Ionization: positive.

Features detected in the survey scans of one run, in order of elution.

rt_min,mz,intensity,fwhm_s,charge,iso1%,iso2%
16.83,731.732,1.6e1,5,-,-,-
16.84,662.661,5.5e1,11,-,-,-
16.84,649.646,3.9e1,7,-,-,-
16.84,539.168,3.6e1,5,-,-,-
16.84,560.518,3.6e1,8,-,-,-
16.84,640.614,3.1e1,3,-,-,-
16.84,637.653,3.0e1,6,-,-,-
16.84,642.593,3.0e1,2,-,-,-
16.84,572.520,2.8e1,7,-,-,-
16.84,415.288,2.8e1,7,-,-,-
16.84,598.636,2.2e1,7,-,-,-
16.84,170.100,1.3e1,8,-,-,-
16.84,523.382,1.3e1,6,-,-,-
16.84,652.660,4.3e1,6,-,-,-
16.84,601.550,3.4e1,12,-,-,-
16.84,547.498,3.3e1,5,-,-,-
16.84,394.303,1.8e1,5,-,-,-
16.84,531.474,1.7e1,6,-,-,-
16.85,541.127,4.9e1,6,-,-,-
16.85,615.565,4.0e1,4,-,-,-
16.85,385.301,3.1e1,6,-,-,-
16.85,751.527,2.6e1,14,-,-,-
16.85,540.186,1.6e1,4,-,-,-
16.85,498.401,1.3e1,4,-,-,-
16.86,536.523,5.1e1,4,-,-,-
16.86,550.543,4.9e1,3,-,-,-
16.86,647.634,3.5e1,3,-,-,-
16.86,525.511,3.2e1,4,-,-,-
16.86,539.533,3.2e1,5,-,-,-
16.86,564.211,2.1e1,5,-,-,-
16.86,605.427,1.9e1,6,-,-,-
16.86,301.148,9.1e0,3,-,-,-
16.87,554.557,5.2e1,10,-,-,-
16.87,607.597,5.1e1,8,-,-,-
16.87,579.550,4.5e1,7,-,-,-
16.87,535.493,3.2e1,3,-,-,-
16.87,519.469,2.7e1,5,-,-,-
16.87,746.610,2.5e1,3,-,-,-
16.87,667.588,2.4e1,4,-,-,-
16.87,750.511,2.3e1,5,-,-,-
16.87,509.495,2.0e1,4,-,-,-
16.87,543.130,1.8e1,5,-,-,-
16.87,527.534,1.8e1,6,-,-,-
16.87,485.403,1.3e1,4,-,-,-
16.88,646.623,5.2e1,5,-,-,-
16.88,524.516,5.1e1,8,-,-,-
16.88,619.601,5.1e1,11,-,-,-
16.88,674.648,5.0e1,5,-,-,-
16.88,554.569,4.9e1,5,-,-,-
16.88,540.546,4.7e1,5,-,-,-
16.88,670.620,3.0e1,9,-,-,-
16.88,136.022,2.0e1,9,-,-,-
16.89,621.618,4.7e1,4,-,-,-
16.89,656.606,3.3e1,3,-,-,-
16.89,691.675,3.2e1,4,-,-,-
16.89,217.111,2.9e1,5,-,-,-
16.89,498.499,2.7e1,8,-,-,-
16.89,355.289,2.0e1,3,-,-,-
16.90,605.582,5.5e1,5,-,-,-
16.90,631.591,3.8e1,5,-,-,-
16.90,443.340,3.0e1,6,-,-,-
16.90,507.459,2.1e1,5,-,-,-
16.90,619.437,2.1e1,5,-,-,-
16.90,105.956,1.1e1,8,-,-,-
16.90,645.605,4.0e1,15,-,-,-
16.90,577.553,3.6e1,2,-,-,-
16.90,102.128,3.6e1,17,-,-,-
16.90,657.623,3.0e1,6,-,-,-
16.90,599.535,2.9e1,4,-,-,-
16.90,684.621,2.8e1,6,-,-,-
16.91,682.656,4.1e1,5,-,-,-
16.91,718.697,3.4e1,7,-,-,-
16.91,547.507,3.0e1,4,-,-,-
16.91,499.403,1.5e1,6,-,-,-
16.92,624.637,5.3e1,5,-,-,-
16.92,650.656,5.2e1,3,-,-,-
16.92,658.630,4.4e1,11,-,-,-
16.92,522.500,4.2e1,19,-,-,-
16.92,509.479,2.2e1,6,-,-,-
16.93,602.561,5.5e1,6,-,-,-
16.93,644.624,4.7e1,5,-,-,-
16.93,589.544,3.9e1,10,-,-,-
16.93,561.515,3.6e1,10,-,-,-
16.93,642.597,3.4e1,6,-,-,-
16.93,414.273,3.3e1,4,-,-,-
16.93,525.519,2.1e1,3,-,-,-
16.93,758.734,1.5e1,7,-,-,-
16.94,563.533,4.4e1,7,-,-,-
16.94,512.514,3.3e1,11,1,50,-
16.94,535.504,2.9e1,5,-,-,-
16.94,742.698,2.6e1,7,-,-,-
16.94,129.989,1.9e1,13,-,-,-
16.94,273.170,1.8e1,6,-,-,-
16.95,508.482,3.7e1,9,-,-,-
16.95,600.547,3.4e1,5,-,-,-
16.95,663.454,3.0e1,4,-,-,-
16.95,763.527,2.1e1,3,-,-,-
16.95,273.161,2.0e1,6,-,-,-
16.95,512.407,1.6e1,3,-,-,-
16.95,335.283,1.0e1,7,-,-,-
